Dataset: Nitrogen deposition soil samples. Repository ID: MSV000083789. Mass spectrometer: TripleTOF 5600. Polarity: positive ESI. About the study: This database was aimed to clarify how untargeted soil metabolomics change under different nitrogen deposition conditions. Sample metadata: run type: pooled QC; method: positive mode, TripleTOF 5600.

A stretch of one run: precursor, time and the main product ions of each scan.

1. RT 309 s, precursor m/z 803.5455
strong (>30%): 803.5413
medium (5-30%): 362.2033 542.3490 556.3448 574.3391 574.3610 673.4095 786.4967 786.5075
weak (<5%): 296.1833

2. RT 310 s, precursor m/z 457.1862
strong (>30%): 137.0612 305.0889 309.1109 337.1073 355.1179
medium (5-30%): 95.0815 151.0430 175.0730 213.0533 213.0667 229.1931 234.0663 249.1008 262.0618 277.0901 295.1026 323.0813 439.2481

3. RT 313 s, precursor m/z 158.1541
strong (>30%): 41.0411 46.0306 57.0702 102.0896 158.1519
medium (5-30%): 57.0749 57.9363
weak (<5%): 58.0654

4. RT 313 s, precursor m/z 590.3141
strong (>30%): 251.1492 251.2016 269.2117 304.2538 364.2337 477.3174
medium (5-30%): 86.0983 110.0698 178.1346 223.1534 234.1282 319.2167 346.2097 346.2218 449.3217 477.2855 562.4047 562.4216

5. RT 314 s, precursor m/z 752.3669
strong (>30%): 752.3743
medium (5-30%): 241.1093 675.2958 707.2963 717.3898
weak (<5%): 69.0338 155.0652 431.1941

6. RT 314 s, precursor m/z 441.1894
strong (>30%): 215.0668 306.0977 339.1171
medium (5-30%): 137.0588 149.0558 279.0963 279.1037 325.1808
weak (<5%): 225.1443

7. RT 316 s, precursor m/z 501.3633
strong (>30%): 262.1783
medium (5-30%): 245.0811
weak (<5%): 167.0683 229.0834 278.1296 307.2024

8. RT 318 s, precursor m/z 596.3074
strong (>30%): 137.0615 177.0520 307.0951 317.1377 325.0977 339.1201 441.1937
medium (5-30%): 161.0590 163.0731 179.0695 215.0677 215.0798 279.0972 281.1515 295.0944 327.1295 339.1383 550.1582

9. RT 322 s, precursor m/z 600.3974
strong (>30%): 227.1738 231.1708 353.2063 565.3431 583.3683
medium (5-30%): 86.0951 240.1201 259.1646 278.2459 325.2316 371.2202 413.2858 424.2736 452.2767 470.2801 555.3701 565.3702
weak (<5%): 93.0699

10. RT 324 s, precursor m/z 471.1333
strong (>30%): 98.9766 124.9920 425.1230 471.1328
medium (5-30%): 151.0781 175.0411 185.0106 217.0891 219.0342 221.1175 245.0441 263.0512 263.0941 305.0649 309.2552 351.0753 351.1018 425.1505

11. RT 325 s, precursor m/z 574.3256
strong (>30%): 574.3231
medium (5-30%): 86.0988 398.2141 398.2363 543.7888 552.8029 552.8224 565.3079 565.8033 565.8303

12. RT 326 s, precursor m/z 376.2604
strong (>30%): 376.2562
medium (5-30%): 209.1265 275.1743 292.2008 293.1840 302.1840
weak (<5%): 57.0714 124.0859 125.0708 126.0533 191.1153 208.1430 210.1110 218.1269 219.1089 260.1480 274.1902 358.2505

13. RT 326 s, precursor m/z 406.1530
strong (>30%): 105.0685 106.0723
medium (5-30%): 69.0329 93.0693 98.9741 107.0744 121.0633 122.0673 124.9899 144.0213 166.0360 185.0107 226.0645 257.0300 286.0918 305.0629 346.1173 389.1833

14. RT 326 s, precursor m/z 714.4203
strong (>30%): 105.0683 292.2262 293.2200 310.2372 387.1832
medium (5-30%): 93.0696 121.0642 129.0509 275.2014 276.1902 294.2066 294.2321 311.2179 311.2400 311.2595 328.2458 398.2437 409.1746

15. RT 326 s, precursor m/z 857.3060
strong (>30%): 471.1335
medium (5-30%): 409.1624 425.1251 811.3024 857.3093
weak (<5%): 185.0124

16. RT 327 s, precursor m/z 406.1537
strong (>30%): 105.0689
medium (5-30%): 93.0681 98.9745 106.0715 107.0761 110.9751 121.0625 122.0664 124.9898 144.0240 166.0368 185.0082 226.0651 245.0437 257.0284 286.0941 346.1190 389.1794

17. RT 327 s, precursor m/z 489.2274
strong (>30%): 105.0710
medium (5-30%): 119.0496 249.1149 489.2278
weak (<5%): 69.0351 77.0398 79.0550 83.0501 103.0546 111.0447 121.0651 129.0564 293.1028 369.1704 383.1544

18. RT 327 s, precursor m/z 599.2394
strong (>30%): 105.0707 166.0389 226.0669 286.0971 346.1255 406.1550 425.1253
medium (5-30%): 144.0245 147.0808 185.0111 213.0702 245.0305 257.0334 305.0670 377.0875 378.1003 406.6537 497.1489

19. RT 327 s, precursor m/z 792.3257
strong (>30%): 105.0705 387.1823 388.1848 389.1885
medium (5-30%): 106.0741 121.0652 122.0675 267.1244 268.1266 286.0981 404.2091 405.2105 406.1580 406.2108
weak (<5%): 147.0657 269.1311 281.1024 346.1272

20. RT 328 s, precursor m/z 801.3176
strong (>30%): 349.0402 414.2091 415.1582 415.2202
medium (5-30%): 105.0713 121.0676 123.0818 175.0263 185.0148 313.1053 355.1449 387.1818 413.2032 415.1349 443.1039 471.1390
weak (<5%): 295.0814

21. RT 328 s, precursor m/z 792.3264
strong (>30%): 105.0703 387.1814 388.1845 389.1873
medium (5-30%): 106.0735 121.0649 267.1227 268.1260 404.2084 405.2098 406.1549 406.2137
weak (<5%): 122.0684 147.0651 269.1288 281.1014 286.0954 346.1243

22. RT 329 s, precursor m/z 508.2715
strong (>30%): 80.0504 105.0675 122.0961

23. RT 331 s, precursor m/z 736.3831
strong (>30%): 350.2050 350.2210 350.2383 719.3405
medium (5-30%): 77.0406 105.0707 350.2622 387.1812 410.1616 425.1410
weak (<5%): 72.0811

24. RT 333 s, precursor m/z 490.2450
strong (>30%): 193.0875 215.0686 307.0998 321.1108 339.1183 441.1748
medium (5-30%): 105.0706 137.0632 161.0605 162.0673 163.0776 179.0681 264.0849 279.0984 289.0861 307.0635 357.1302 441.1955

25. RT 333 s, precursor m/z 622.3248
strong (>30%): 383.1541
medium (5-30%): 149.0240 161.0987 279.1585 351.1205 485.2096 485.2291
weak (<5%): 229.0886 259.1673 327.0061

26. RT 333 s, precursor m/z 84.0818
strong (>30%): 42.0372
medium (5-30%): 41.0423 43.0567 57.9371
weak (<5%): 68.0513

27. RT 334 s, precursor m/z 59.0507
strong (>30%): 43.0204
medium (5-30%): 42.0142 44.0269 59.0487
weak (<5%): 41.0408

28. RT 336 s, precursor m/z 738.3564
strong (>30%): 69.0364 155.0703 241.1066 259.1180 345.1567 352.2422 377.1806 549.2581 635.3003 721.3256 738.3636
medium (5-30%): 327.1342 327.1463 409.1626 431.1820 431.1973 441.1633 721.3904

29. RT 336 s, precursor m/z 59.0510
strong (>30%): 43.0208
medium (5-30%): 41.0430 42.0132 44.0274 59.0508
weak (<5%): 42.0172 44.0321 53.0016

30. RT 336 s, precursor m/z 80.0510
strong (>30%): 53.0413 80.0506
medium (5-30%): 50.0178 51.0258 78.0351
weak (<5%): 52.0322

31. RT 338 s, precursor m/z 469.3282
strong (>30%): 173.1346 187.1491 349.1670 356.2761
medium (5-30%): 133.0661 187.0747 255.2413

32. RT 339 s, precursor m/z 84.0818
strong (>30%): 42.0365
medium (5-30%): 41.0408 43.0557
weak (<5%): 53.0029 57.9366 68.0492

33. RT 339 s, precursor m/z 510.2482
strong (>30%): 107.0517 133.0639 159.0772 510.2542
medium (5-30%): 105.0733 121.0641 131.0835 145.0646 163.0725 181.0828 189.0953 207.0947 263.0999 287.1226 325.1399 343.1530 475.2999 493.2635

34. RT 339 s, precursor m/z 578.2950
strong (>30%): 279.0971 289.0764 307.0987 339.1189 357.1195 441.1939
medium (5-30%): 137.0617 161.0619 191.0699 233.0794 295.0980 307.0796 311.1260 321.1106 325.1038 327.1167 337.2606 414.1808

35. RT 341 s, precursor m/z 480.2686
strong (>30%): 462.2618
medium (5-30%): 81.0765 444.2831

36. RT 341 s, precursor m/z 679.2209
strong (>30%): 177.0558
medium (5-30%): 145.0271 145.0639 245.0586
weak (<5%): 145.0393 217.0647 236.1009 363.1031

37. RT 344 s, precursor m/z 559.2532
strong (>30%): 274.2838 277.0867 305.0810 313.2397 337.1031 373.1080 373.1339
medium (5-30%): 137.0554 151.0393 203.0724 213.1558 274.2702 318.3009 323.0891

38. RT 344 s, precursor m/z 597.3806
strong (>30%): 597.3801
medium (5-30%): 86.0969 240.1222 245.1850 274.2633 274.2775 353.2091 371.1993 544.2703 579.3600
weak (<5%): 275.2769 370.2271

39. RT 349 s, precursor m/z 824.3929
strong (>30%): 824.3914
medium (5-30%): 69.0369 155.0705 241.1108 274.2764 291.1487 345.1687 377.1763 431.1925 517.2260 721.3271 789.3552 807.3551
weak (<5%): 327.1431 345.1501 499.2249 531.2368 577.2698

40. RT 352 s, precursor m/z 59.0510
strong (>30%): 43.0220
medium (5-30%): 41.0438 42.0146 44.0312 59.0493
weak (<5%): 54.0132

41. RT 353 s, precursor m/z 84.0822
strong (>30%): 42.0372
medium (5-30%): 41.0412 43.0577
weak (<5%): 53.0040 57.9350

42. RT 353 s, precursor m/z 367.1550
strong (>30%): 367.1506
medium (5-30%): 281.0793 296.0659 297.0792 309.0756 311.0872 337.1110 352.1429
weak (<5%): 177.0513 189.0507 211.0711 237.0602 269.0892 282.0474 293.0488 294.0495 297.0658 323.0954

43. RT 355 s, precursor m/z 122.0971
strong (>30%): 77.0384 79.0533 106.0643 122.0944
medium (5-30%): 42.0432 53.0385 66.0457 107.0721 120.0813
weak (<5%): 44.0607 51.0246 65.0375 78.0385 80.0490 81.0714 92.0523 93.0562

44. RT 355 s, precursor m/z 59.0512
strong (>30%): 43.0210
medium (5-30%): 41.0413 42.0161 59.0494
weak (<5%): 44.0290

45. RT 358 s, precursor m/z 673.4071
strong (>30%): 673.4014
medium (5-30%): 290.2682 362.1664 395.1901 427.2466 437.1952 461.2328 475.2541 556.3184 627.3865 655.3900 656.4053
weak (<5%): 213.1577 290.2863 314.1832 325.1475 334.3012 560.3328

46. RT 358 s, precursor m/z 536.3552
strong (>30%): 122.0969 281.0502 326.9688 415.0367 455.3134 503.1114
medium (5-30%): 147.0630 147.0753 187.1554 201.1643 221.0969 341.0229 409.3217 437.3053 465.3181 483.3055 483.3285 519.2837

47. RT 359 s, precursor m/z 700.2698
strong (>30%): 177.0538
medium (5-30%): 117.0329 119.0880 145.0279 290.2712 341.1280 415.2066 647.3721 665.4182 683.2565 683.4297 700.2769
weak (<5%): 113.0580 286.2786 310.2288 391.2191 432.2521 683.2275

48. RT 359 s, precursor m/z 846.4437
strong (>30%): 415.2107
medium (5-30%): 119.0860 135.0809 281.1389 432.2383
weak (<5%): 295.1185 397.1991

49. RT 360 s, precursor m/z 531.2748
strong (>30%): 119.0861
medium (5-30%): 133.0659 263.1278 531.2772
weak (<5%): 80.0502 91.0544 111.0441 117.0697 129.0569 135.0808 235.1464 307.1188 397.1999 411.1841

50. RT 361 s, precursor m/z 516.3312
strong (>30%): 102.1285
medium (5-30%): 98.9758 119.0816 124.9875 248.0021 259.0638 382.0689 382.0834 453.1497
weak (<5%): 60.0497 102.0895 119.0892 124.9983 167.0070 185.0138 287.0578 289.0739

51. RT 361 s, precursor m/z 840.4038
strong (>30%): 359.1567 426.1918
medium (5-30%): 119.0873 135.0835 158.0499 225.0857 241.0566 292.1264 359.6755 415.2015 437.1812 454.1858 633.2984 633.8115
weak (<5%): 363.1272 531.2795

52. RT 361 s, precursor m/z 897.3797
strong (>30%): 483.1817 851.3889
medium (5-30%): 69.0464 349.1132 437.1868 851.3384 851.4339
weak (<5%): 292.1149 483.2307

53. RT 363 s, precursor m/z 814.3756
strong (>30%): 327.0871 383.1490 415.2101 432.2312
medium (5-30%): 119.0857 281.1386 416.2114 437.1837 438.2086 768.4062
weak (<5%): 111.0459 135.0788

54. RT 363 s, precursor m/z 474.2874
strong (>30%): 119.0851 415.2069 474.2852
medium (5-30%): 60.0820 91.0518 107.0870 135.0799 147.0653 281.1321
weak (<5%): 81.0335 129.0499 222.1178 295.0679

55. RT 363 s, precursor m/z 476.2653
strong (>30%): 119.0848 135.0812 415.2141
medium (5-30%): 69.0332 91.0560 107.0875 129.0574 147.0674 415.1955
weak (<5%): 83.0487 85.0304 87.0453 115.0539 120.0882 133.0623 281.1372 417.2206

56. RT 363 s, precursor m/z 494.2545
strong (>30%): 80.0508 119.0862
medium (5-30%): 135.0805 415.2138
weak (<5%): 107.0874 281.1379 494.2487

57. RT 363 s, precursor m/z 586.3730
strong (>30%): 119.0848 415.2106
medium (5-30%): 80.0509 107.0859 111.0526 135.0801 281.1320
weak (<5%): 69.0319 85.0278 91.0570 147.0694 281.1506

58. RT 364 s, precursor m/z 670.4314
strong (>30%): 119.0854 256.2280 415.2127 499.1600
medium (5-30%): 135.0798 239.1513 281.1435 407.2582 416.2140 453.1575 454.1703 574.2952 653.3856
weak (<5%): 147.0652 185.0145 203.1774 256.1917 453.1762

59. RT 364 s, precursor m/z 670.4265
strong (>30%): 119.0872 135.0822 256.2254 415.2097 499.1646
medium (5-30%): 107.0497 124.9892 199.1389 239.1495 256.1827 281.1345 281.1458 294.1791 437.1846 453.1597 499.1852 506.3297 635.4252

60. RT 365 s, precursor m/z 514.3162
strong (>30%): 100.1120 119.0839
medium (5-30%): 83.0873 125.0600 135.0851 219.1324 235.0076 262.0222 380.0507 415.2047 415.2266 479.2750 496.3667 497.2780
weak (<5%): 189.9579 261.0305 304.0332 496.2299

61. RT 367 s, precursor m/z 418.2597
strong (>30%): 46.0697 101.0602 107.0527 129.0546 135.0457 137.0576 183.0983 307.1588 401.2220
medium (5-30%): 80.0511 107.0428 120.0937

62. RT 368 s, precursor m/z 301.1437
strong (>30%): 91.0553 93.0753 95.0875 127.0063
medium (5-30%): 107.0822

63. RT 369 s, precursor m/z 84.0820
strong (>30%): 42.0364
medium (5-30%): 41.0413 43.0568
weak (<5%): 57.9346

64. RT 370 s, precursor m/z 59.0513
strong (>30%): 43.0200
medium (5-30%): 42.0132
weak (<5%): 41.0404 44.0264 53.0076

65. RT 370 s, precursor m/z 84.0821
strong (>30%): 42.0373
medium (5-30%): 41.0417 43.0566 57.9376
weak (<5%): 53.0022

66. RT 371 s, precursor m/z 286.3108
strong (>30%): 230.2445 286.3079
medium (5-30%): 44.0530 57.0707 212.2393 250.2098
weak (<5%): 43.0576 81.0709 83.0535

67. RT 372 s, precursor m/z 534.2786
strong (>30%): 161.0607 179.0720 193.0899 453.2881
medium (5-30%): 105.0683 111.0449 133.0648 145.0999 163.0798 193.0792 199.0715 291.1045 323.1277 393.1636 393.1838 415.1774
weak (<5%): 131.0437 173.0802

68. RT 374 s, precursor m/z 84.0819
strong (>30%): 41.0413 42.0367
medium (5-30%): 43.0572
weak (<5%): 41.9110 57.9365 68.0504

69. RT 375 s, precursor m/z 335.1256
strong (>30%): 335.1264
medium (5-30%): 135.1169 235.1230 317.2016
weak (<5%): 95.0830 191.1108

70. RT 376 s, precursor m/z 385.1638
strong (>30%): 137.0593
medium (5-30%): 107.0487 165.0649 177.0511 193.0466 265.2015 295.2018 329.0994
weak (<5%): 69.0703 93.0338 121.0646 149.0575 153.0597 179.0320 205.0439 205.0572 293.2066 295.2083

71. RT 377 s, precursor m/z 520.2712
strong (>30%): 189.1672 485.3274
medium (5-30%): 46.0664 73.0461 119.0905 131.0882 457.2947

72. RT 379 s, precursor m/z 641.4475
strong (>30%): 332.2147
medium (5-30%): 159.1173 304.2962 311.2427 493.3019
weak (<5%): 310.2405

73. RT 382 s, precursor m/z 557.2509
strong (>30%): 557.2542
medium (5-30%): 503.3557

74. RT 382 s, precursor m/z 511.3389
strong (>30%): 248.1490 494.2872 511.3375
medium (5-30%): 72.0825 120.0796 121.0844 171.1506 219.1478 220.1537 247.1469 296.1502 346.2155 347.2161 395.2136 449.2701 466.2824 466.3091 494.2639
